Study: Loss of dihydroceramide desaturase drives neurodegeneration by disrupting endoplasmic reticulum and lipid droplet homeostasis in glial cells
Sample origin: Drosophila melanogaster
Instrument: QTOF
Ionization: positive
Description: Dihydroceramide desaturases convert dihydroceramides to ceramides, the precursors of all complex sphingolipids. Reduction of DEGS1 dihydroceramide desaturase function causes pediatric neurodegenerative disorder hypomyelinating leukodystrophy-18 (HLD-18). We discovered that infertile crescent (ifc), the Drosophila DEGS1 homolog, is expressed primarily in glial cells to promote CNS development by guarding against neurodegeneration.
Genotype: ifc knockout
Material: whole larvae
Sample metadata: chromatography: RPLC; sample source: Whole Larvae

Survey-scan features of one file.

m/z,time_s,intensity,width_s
896.461,1001,1.4e3,8
845.463,1001,1.5e3,7
629.553,1001,1.4e3,16
858.456,1001,1.3e3,8
549.409,1002,8.9e3,4
490.337,1002,1.8e3,29
614.536,1002,2.3e3,15
707.509,1003,1.9e3,5
355.284,1003,1.8e3,16
565.421,1003,1.6e3,6
311.258,1003,6.5e3,7
1057.861,1003,4.3e3,5
589.404,1003,2.1e3,4
572.523,1003,1.4e3,5
271.227,1004,4.9e3,6
499.436,1004,2.4e3,5
586.538,1004,1.4e3,5
600.552,1004,3.6e3,6
628.550,1004,3.0e3,13
556.482,1004,2.7e3,7
862.553,1004,1.6e3,6
810.538,1005,5.4e3,11
545.460,1005,4.8e3,14
1458.050,1005,1.3e3,6
704.522,1007,5.8e3,12
718.571,1007,4.2e3,4
796.525,1007,1.7e3,9
1484.067,1007,8.5e3,5
601.519,1007,8.3e3,6
829.642,1007,8.3e3,6
1517.041,1007,1.5e3,4
276.196,1007,1.4e3,24
1506.049,1008,6.5e3,5
1528.031,1008,3.6e3,5
1506.550,1008,2.4e3,4
754.618,1008,1.8e3,8
815.627,1008,1.3e3,7
580.494,1008,6.6e3,6
802.476,1008,2.8e3,8
800.592,1008,2.4e3,8
339.346,1008,2.3e3,47
1550.014,1008,2.2e3,6
1528.532,1008,2.2e3,5
1540.025,1008,1.4e3,4
1539.524,1009,1.5e3,5
787.505,1009,9.1e3,9
788.511,1009,2.6e3,8
848.474,1009,1.8e3,9
826.491,1009,1.4e3,8
940.482,1009,1.3e3,9
600.520,1010,1.8e3,6
803.481,1010,1.6e3,8
832.496,1010,1.5e3,9
884.470,1010,1.4e3,10
854.490,1010,3.7e3,9
922.476,1010,1.6e3,10
871.478,1010,1.6e3,10
780.634,1011,2.0e3,10
844.461,1011,1.5e3,10
542.478,1012,3.1e3,16
1195.821,1012,1.9e3,7
85.075,1012,1.6e3,15
492.405,1013,1.3e3,32
570.557,1013,3.0e3,7
1215.746,1013,2.8e3,5
599.609,1013,2.4e3,7
550.459,1014,5.9e3,7
1194.817,1014,2.4e3,6
1199.772,1014,1.8e3,6
563.407,1014,5.9e3,14
556.541,1014,2.6e3,8
614.627,1014,1.8e3,6
504.353,1014,1.8e3,32
369.257,1015,1.9e3,16
571.560,1015,1.8e3,5
303.225,1015,1.7e3,15
776.545,1015,1.7e3,7
600.612,1015,1.5e3,5
924.270,1015,3.3e3,6
613.624,1016,3.4e3,7
925.270,1016,3.1e3,5
155.129,1016,2.4e3,21
363.231,1016,1.3e3,17
702.588,1016,7.6e3,7
740.543,1016,3.8e3,7
318.243,1017,1.4e3,16
317.241,1017,3.4e3,16
225.210,1017,3.4e3,16
241.222,1017,2.9e3,15
652.623,1017,2.5e3,9
90.977,1018,1.6e3,15
160.180,1018,1.6e3,18
601.423,1019,7.2e3,13
798.600,1019,6.5e3,8
748.486,1019,2.5e3,6
441.298,1019,2.3e3,17
726.505,1019,5.0e3,7
425.214,1019,1.9e3,19
751.536,1019,1.5e3,8
80.948,1019,1.4e3,16
628.551,1020,4.0e3,6
757.556,1020,1.4e3,15
123.090,1021,2.1e3,18
288.922,1021,1.5e3,15
114.091,1021,1.3e3,41
113.082,1021,2.7e3,33
614.535,1021,2.7e3,6
744.588,1022,2.0e3,6
239.225,1022,7.8e3,15
226.952,1022,1.7e3,13
88.087,1023,3.5e3,17
220.935,1023,1.8e3,15
355.242,1023,1.5e3,13
320.256,1023,1.3e3,18
266.244,1024,1.5e3,14
227.207,1024,1.7e3,15
627.438,1025,7.8e3,5
606.509,1025,5.1e3,6
85.051,1025,3.3e3,28
793.524,1025,1.4e3,6
777.548,1026,5.8e3,7
774.503,1026,1.8e3,5
935.526,1027,1.4e3,12
752.521,1027,4.7e3,6
970.555,1027,2.7e3,10
883.519,1027,2.6e3,10
964.532,1027,1.7e3,9
986.530,1028,2.1e3,10
980.511,1028,2.1e3,10
81.913,1028,1.4e3,29
842.526,1028,4.8e3,9
958.529,1028,2.2e3,9
903.522,1028,1.4e3,10
770.604,1028,1.3e3,5
844.536,1029,3.3e3,9
890.689,1029,2.6e3,9
1230.342,1029,1.9e3,7
896.546,1029,1.5e3,9
934.522,1029,1.5e3,20
829.562,1029,1.4e3,9
856.504,1029,1.4e3,9
881.539,1029,2.3e3,8
1186.856,1029,2.2e3,5
813.553,1029,1.9e3,7
804.621,1029,1.8e3,8
399.770,1029,1.7e3,8
1223.330,1029,1.5e3,6
902.519,1030,2.6e3,9
790.555,1030,2.4e3,7
1187.357,1030,1.5e3,6
1159.345,1030,1.3e3,5
1542.646,1030,6.5e3,5
1151.363,1030,3.6e3,5
779.559,1030,2.9e3,7
1185.353,1030,2.9e3,5
1196.348,1030,2.9e3,6
1531.148,1030,2.7e3,4
1204.844,1030,2.2e3,7
845.541,1030,2.0e3,8
1191.336,1030,2.0e3,6
828.561,1030,1.8e3,15
847.546,1030,1.7e3,7
969.502,1030,1.4e3,9
889.686,1031,4.9e3,9
1230.843,1031,2.7e3,7
882.041,1031,1.4e3,7
1571.624,1031,1.4e3,4
1170.343,1031,1.3e3,5
852.561,1031,5.3e3,9
665.583,1031,2.3e3,9
1576.636,1031,1.7e3,4
400.272,1031,1.5e3,7
184.073,1032,2.4e3,13
880.535,1032,2.3e3,9
814.055,1032,1.9e3,6
912.525,1032,1.9e3,10
884.526,1032,1.4e3,10
841.529,1032,5.5e3,9
791.057,1032,2.3e3,7
1164.868,1032,2.0e3,8
1206.348,1032,1.6e3,7
687.560,1032,1.6e3,11
853.558,1033,1.3e3,10
981.514,1033,1.3e3,10
1175.364,1034,5.5e3,4
605.550,1034,3.7e3,6
887.557,1034,1.6e3,7
570.472,1034,7.0e3,9
869.547,1034,2.8e3,17
1199.368,1034,1.5e3,10
1545.658,1034,1.4e3,5
882.606,1034,1.3e3,6
785.086,1035,5.4e3,6
803.562,1035,1.5e3,10
1568.661,1035,1.4e3,4
1188.372,1036,6.0e3,5
1546.175,1036,4.5e3,7
1568.158,1036,3.7e3,5
909.533,1036,2.1e3,10
865.575,1036,1.8e3,8
792.567,1036,1.5e3,5
110.009,1036,1.4e3,39
996.568,1036,2.1e3,12
1570.672,1036,1.9e3,5
1177.878,1036,1.9e3,4
1211.367,1036,1.3e3,7
1230.860,1037,2.5e3,6
1581.167,1037,1.4e3,5
866.541,1037,9.1e3,10
805.575,1037,2.4e3,7
412.778,1037,2.0e3,7
892.543,1038,3.0e3,9
916.704,1038,2.3e3,9
906.551,1038,2.1e3,11
817.072,1038,1.7e3,6
873.562,1038,1.4e3,7
1594.175,1038,9.1e3,5
1594.676,1038,5.0e3,4
1190.384,1038,3.2e3,5
1224.374,1038,2.3e3,5
1261.851,1038,1.3e3,6
1235.373,1039,2.2e3,5
1006.527,1039,2.1e3,9
1232.866,1039,1.8e3,5
1243.861,1039,1.6e3,7
748.584,1039,4.5e3,9
915.701,1039,4.2e3,9
984.544,1039,1.8e3,9
1269.363,1039,1.6e3,6
995.516,1039,1.3e3,9
1203.887,1039,1.3e3,5
870.551,1040,2.6e3,9
928.534,1040,2.4e3,12
874.064,1040,1.3e3,7
879.574,1040,1.3e3,7
944.557,1040,8.0e3,9
854.574,1040,2.0e3,9
839.566,1040,1.7e3,6
938.540,1040,1.5e3,12
830.636,1040,1.3e3,9
990.548,1041,1.6e3,10
513.451,1041,4.0e3,5
603.422,1042,3.7e3,5
1012.544,1042,1.8e3,11
614.572,1042,4.6e3,5
596.489,1043,4.5e3,6
579.438,1043,1.5e3,5
803.564,1043,2.8e3,6
601.444,1043,2.3e3,6
593.397,1043,1.4e3,6
790.560,1044,9.1e3,8
812.544,1045,3.2e3,8
241.222,1045,2.0e3,7
570.472,1046,6.9e3,8
591.402,1046,3.4e3,5
123.088,1046,2.0e3,9
654.567,1046,1.6e3,6
425.215,1046,1.5e3,7
575.428,1046,5.4e3,5
123.091,1046,1.6e3,6
110.009,1046,1.5e3,8
834.523,1046,1.5e3,6
318.242,1046,1.3e3,9
317.242,1047,2.7e3,6
225.210,1047,2.7e3,5
239.225,1047,4.9e3,6
1073.892,1047,2.5e3,3
90.976,1047,1.4e3,7
549.413,1048,1.6e3,11
739.588,1048,1.3e3,7
816.577,1049,2.1e3,9
822.597,1049,1.6e3,5
830.489,1049,3.3e3,9
629.436,1049,1.8e3,6
898.476,1049,1.6e3,9
983.873,1049,1.5e3,7
847.478,1049,1.5e3,11
820.463,1049,1.4e3,5
800.616,1050,8.1e3,7
1099.908,1050,7.6e3,4
796.582,1050,6.6e3,10
738.585,1050,2.5e3,5
834.598,1050,2.2e3,7
790.609,1050,2.1e3,5
626.574,1050,2.2e3,5
598.539,1050,1.4e3,6
285.243,1051,8.7e3,6
640.587,1051,7.3e3,6
539.467,1051,5.2e3,5
612.556,1051,1.8e3,6
1480.533,1052,2.7e3,6
516.426,1052,2.5e3,16
763.589,1053,2.9e3,8
1503.020,1053,2.2e3,8
824.472,1053,1.7e3,9
737.513,1053,1.7e3,6
1480.031,1053,5.7e3,6
1458.551,1053,3.9e3,5
791.625,1053,2.3e3,8
778.476,1053,2.3e3,9
1469.040,1053,2.2e3,5
1121.267,1053,1.8e3,6
802.491,1054,2.3e3,8
1471.048,1054,1.7e3,5
1118.761,1054,1.4e3,6
787.518,1054,1.3e3,6
696.650,1054,3.4e3,10
526.519,1054,3.4e3,9
596.489,1054,3.3e3,6
1502.016,1055,2.4e3,7
97.064,1055,1.6e3,6
1484.064,1056,2.5e3,5
563.443,1057,2.0e3,4
1506.048,1057,1.7e3,4
1125.923,1057,1.3e3,4
313.272,1057,1.5e3,10
558.475,1058,5.8e3,4
1462.083,1058,3.0e3,5
1485.068,1058,2.5e3,5
579.519,1058,2.3e3,13
653.590,1058,1.5e3,7
1528.035,1058,1.5e3,4
1151.940,1058,2.6e3,6
556.527,1059,8.4e3,5
794.650,1059,2.2e3,8
624.556,1059,1.9e3,7
1109.702,1059,1.8e3,6
803.611,1059,1.6e3,8
565.482,1059,3.7e3,6
609.520,1059,2.7e3,10
638.572,1059,2.6e3,7
280.264,1059,1.7e3,5
625.583,1059,1.6e3,8
652.586,1060,3.1e3,8
1152.942,1060,2.2e3,5
831.658,1060,9.3e3,6
1488.099,1060,9.2e3,4
1510.080,1060,7.1e3,5
828.506,1060,2.0e3,6
1532.063,1061,3.4e3,6
802.612,1061,2.8e3,8
1510.582,1061,2.4e3,4
816.575,1061,2.3e3,6
391.284,1061,2.0e3,18
834.511,1061,1.5e3,9
1521.069,1061,1.4e3,4
806.569,1061,1.3e3,18
1532.563,1061,2.1e3,5
817.640,1061,1.7e3,11
668.616,1061,1.5e3,6
1160.289,1061,1.3e3,6
488.395,1061,1.3e3,21
1161.292,1062,1.7e3,6
1554.046,1062,1.6e3,7
490.338,1062,1.5e3,73
763.524,1062,1.4e3,5
610.525,1062,1.3e3,9
939.822,1062,6.9e3,5
804.492,1062,2.6e3,9
123.085,1062,1.7e3,2
850.488,1063,1.6e3,9
149.024,1063,1.4e3,37
339.289,1063,1.3e3,5
797.586,1063,3.0e3,6
873.494,1063,1.6e3,12
397.380,1063,1.4e3,28
908.466,1063,1.3e3,12
822.598,1063,1.3e3,13
768.594,1064,7.4e3,5
961.804,1064,5.5e3,7
765.555,1064,3.5e3,7
856.505,1064,3.5e3,10
983.861,1064,1.7e3,5
846.477,1064,1.5e3,9
997.874,1064,1.8e3,5
924.491,1064,1.8e3,9
977.777,1064,1.3e3,10
285.243,1065,1.4e3,8
962.806,1065,3.4e3,8
764.638,1066,1.3e3,10
549.448,1067,2.1e3,7
998.288,1068,2.5e3,5
577.428,1069,3.9e3,6
800.616,1070,7.8e3,13
728.559,1070,4.0e3,6
578.430,1070,1.6e3,6
770.574,1070,1.4e3,9
746.608,1071,2.0e3,7
593.423,1073,1.6e3,10
311.258,1073,1.4e3,8
692.615,1074,1.7e3,5
337.274,1074,1.6e3,7
573.489,1075,2.5e3,7
691.575,1077,7.5e3,6
713.556,1077,3.1e3,6
146.165,1077,1.5e3,33
804.575,1078,1.7e3,6
549.447,1079,1.5e3,6
441.298,1079,2.7e3,53
568.566,1081,3.4e3,16
